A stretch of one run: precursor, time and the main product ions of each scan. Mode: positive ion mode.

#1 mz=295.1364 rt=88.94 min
137.1793, 69 | 179.0482, 114 | 181.1876, 120 | 193.1807, 110 | 225.1659, 71 | 235.2551, 399 | 237.1693, 339 | 259.1975, 172 | 277.2946, 999 | 278.3070, 197

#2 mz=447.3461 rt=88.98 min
85.0011, 207 | 99.0250, 199 | 141.0439, 795 | 148.9711, 106 | 287.8931, 30 | 289.0896, 999 | 307.2075, 319 | 429.4404, 32 | 431.1449, 35

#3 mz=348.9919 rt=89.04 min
122.9637, 90 | 195.1535, 108 | 233.1953, 135 | 235.1100, 139 | 266.9705, 342 | 289.2574, 198 | 291.3020, 88 | 293.2260, 97 | 305.2277, 133 | 331.1947, 999

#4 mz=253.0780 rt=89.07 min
168.9956, 113 | 192.9983, 657 | 195.1107, 127 | 196.2283, 121 | 207.1186, 108 | 211.0266, 999 | 217.2397, 71 | 225.2344, 105 | 235.2188, 711 | 236.2045, 137

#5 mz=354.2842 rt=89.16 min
103.0355, 999 | 175.0169, 551 | 269.1656, 36 | 311.3284, 38 | 319.3919, 49 | 336.3277, 254 | 337.3436, 301

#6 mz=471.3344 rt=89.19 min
270.2952, 230 | 330.2979, 202 | 331.2306, 279 | 386.1364, 295 | 389.1378, 220 | 411.3439, 699 | 412.2125, 181 | 413.4056, 369 | 453.3299, 999 | 454.4940, 516

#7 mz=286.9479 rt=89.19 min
104.9921, 999 | 177.0676, 289 | 205.0446, 50 | 224.9634, 41

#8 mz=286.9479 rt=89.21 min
104.9879, 743 | 177.0641, 491 | 205.0065, 966 | 225.1612, 225 | 227.0636, 564 | 229.1295, 249 | 243.1030, 175 | 244.9127, 619 | 268.3101, 164 | 269.2039, 999

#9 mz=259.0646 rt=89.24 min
148.9376, 256 | 156.9829, 324 | 177.0600, 283 | 199.1927, 532 | 213.1632, 277 | 216.1872, 197 | 217.0382, 933 | 231.0766, 195 | 241.2124, 999 | 242.3034, 516

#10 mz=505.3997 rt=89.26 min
371.3185, 209 | 423.1448, 172 | 445.2594, 397 | 446.3590, 158 | 447.2398, 357 | 469.5743, 197 | 486.9978, 197 | 488.5344, 364 | 496.8182, 999 | 497.4889, 316

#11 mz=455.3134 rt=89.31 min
281.2598, 183 | 283.2331, 207 | 367.2379, 188 | 371.2101, 194 | 373.1728, 490 | 395.2593, 292 | 397.3733, 359 | 419.4532, 408 | 437.4121, 999 | 438.3629, 290

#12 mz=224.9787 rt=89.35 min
100.0494, 95 | 125.0137, 148 | 147.1832, 99 | 151.0397, 142 | 165.1400, 191 | 168.2021, 168 | 183.1311, 305 | 189.1788, 97 | 207.1725, 999 | 208.1319, 113

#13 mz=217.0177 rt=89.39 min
111.0435, 46 | 147.1209, 100 | 153.0775, 65 | 155.0410, 375 | 157.1008, 999 | 157.8812, 73 | 173.1923, 453 | 185.1378, 57 | 189.1685, 47 | 199.0924, 675

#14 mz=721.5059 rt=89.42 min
184.0728, 999 | 281.8808, 64 | 331.1336, 69 | 391.3076, 59 | 453.7502, 63 | 617.6920, 81 | 624.4696, 61 | 669.6915, 53 | 680.4524, 65 | 702.1843, 70

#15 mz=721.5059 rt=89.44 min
184.0579, 241 | 557.2557, 123 | 561.4668, 165 | 581.5446, 139 | 597.7740, 203 | 661.5814, 462 | 662.8435, 316 | 685.7128, 142 | 702.8433, 348 | 703.6964, 999

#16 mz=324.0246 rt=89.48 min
169.1365, 89 | 192.0989, 80 | 239.1029, 157 | 250.0328, 77 | 264.1532, 188 | 265.0726, 209 | 268.2173, 90 | 305.3798, 288 | 306.3424, 999 | 307.1592, 446

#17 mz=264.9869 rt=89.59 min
221.9924, 65 | 222.9767, 999 | 223.9780, 755 | 224.9787, 239 | 247.2418, 52 | 264.9868, 809

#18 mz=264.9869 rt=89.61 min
109.0793, 81 | 123.0772, 83 | 165.1320, 147 | 191.1268, 94 | 205.1782, 130 | 209.0572, 81 | 219.2435, 92 | 223.1340, 99 | 246.2871, 99 | 247.2143, 999

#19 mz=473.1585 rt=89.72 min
168.9145, 57 | 195.0359, 540 | 196.9162, 60 | 211.9598, 51 | 237.0829, 432 | 296.2104, 60 | 361.1580, 338 | 417.2182, 999 | 423.8847, 73

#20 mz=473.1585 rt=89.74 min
237.0015, 974 | 361.2948, 97 | 385.3508, 82 | 388.2048, 83 | 391.0875, 174 | 413.2966, 133 | 415.3427, 113 | 417.2485, 999 | 455.3586, 242 | 456.3278, 77

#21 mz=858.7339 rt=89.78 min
183.9522, 999 | 185.0178, 47 | 601.7893, 88 | 602.6309, 107 | 773.1270, 87 | 799.8482, 101 | 830.8242, 60 | 840.1840, 91 | 840.9323, 172 | 841.8306, 53

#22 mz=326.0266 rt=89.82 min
223.9781, 30 | 224.9789, 337 | 266.0052, 395 | 266.9893, 999

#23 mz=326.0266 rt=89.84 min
241.0844, 147 | 253.1483, 109 | 266.1346, 516 | 267.2345, 265 | 284.0760, 145 | 290.2417, 178 | 291.2671, 112 | 307.1984, 203 | 308.2249, 999 | 309.1867, 395

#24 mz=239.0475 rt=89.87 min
116.9678, 372 | 117.9711, 130 | 138.0003, 565 | 162.0005, 267 | 179.0269, 892 | 180.9949, 384 | 182.1537, 195 | 195.0360, 107 | 196.0394, 542 | 197.0408, 999

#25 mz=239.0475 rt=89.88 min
124.0544, 108 | 133.0616, 215 | 178.9526, 999 | 181.1514, 115 | 193.0224, 111 | 195.0501, 78 | 196.1308, 298 | 197.0199, 749 | 211.9108, 58 | 221.2216, 923

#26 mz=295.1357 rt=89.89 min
138.0002, 454 | 162.0004, 432 | 178.9734, 601 | 179.0275, 999 | 207.0994, 842 | 221.1153, 439 | 237.0558, 459 | 237.1089, 470 | 277.1374, 634 | 277.2124, 948

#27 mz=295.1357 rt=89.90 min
122.9760, 133 | 179.0623, 99 | 235.1114, 137 | 237.1972, 155 | 239.1405, 109 | 249.2300, 131 | 253.1411, 97 | 259.1929, 106 | 277.2020, 999 | 278.2534, 154

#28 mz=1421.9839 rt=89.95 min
537.3036, 417 | 847.6398, 396 | 849.6335, 371 | 979.7555, 428 | 1140.0820, 383 | 1251.9001, 490 | 1337.0986, 472 | 1337.8074, 401 | 1403.6434, 999 | 1404.2908, 536

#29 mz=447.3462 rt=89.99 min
85.0644, 240 | 99.1135, 181 | 141.0062, 855 | 148.9155, 89 | 289.0568, 999 | 307.1549, 346 | 429.4092, 55

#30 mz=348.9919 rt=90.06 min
205.0425, 264 | 233.1435, 162 | 237.1131, 230 | 267.1021, 204 | 275.1197, 177 | 289.2021, 190 | 291.2249, 352 | 313.2733, 233 | 330.2470, 184 | 331.2877, 999

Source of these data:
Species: Homo sapiens
Mass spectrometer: LTQ Orbitrap Velos
Study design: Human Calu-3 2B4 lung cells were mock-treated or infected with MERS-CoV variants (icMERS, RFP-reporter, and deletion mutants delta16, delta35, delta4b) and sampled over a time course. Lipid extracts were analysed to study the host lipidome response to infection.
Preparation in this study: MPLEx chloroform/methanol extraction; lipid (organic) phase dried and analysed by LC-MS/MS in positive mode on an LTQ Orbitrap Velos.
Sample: treatment: mock infection; material: Calu-3 2B4 cells; method: lipidomics, positive mode; time: 0 hours
Data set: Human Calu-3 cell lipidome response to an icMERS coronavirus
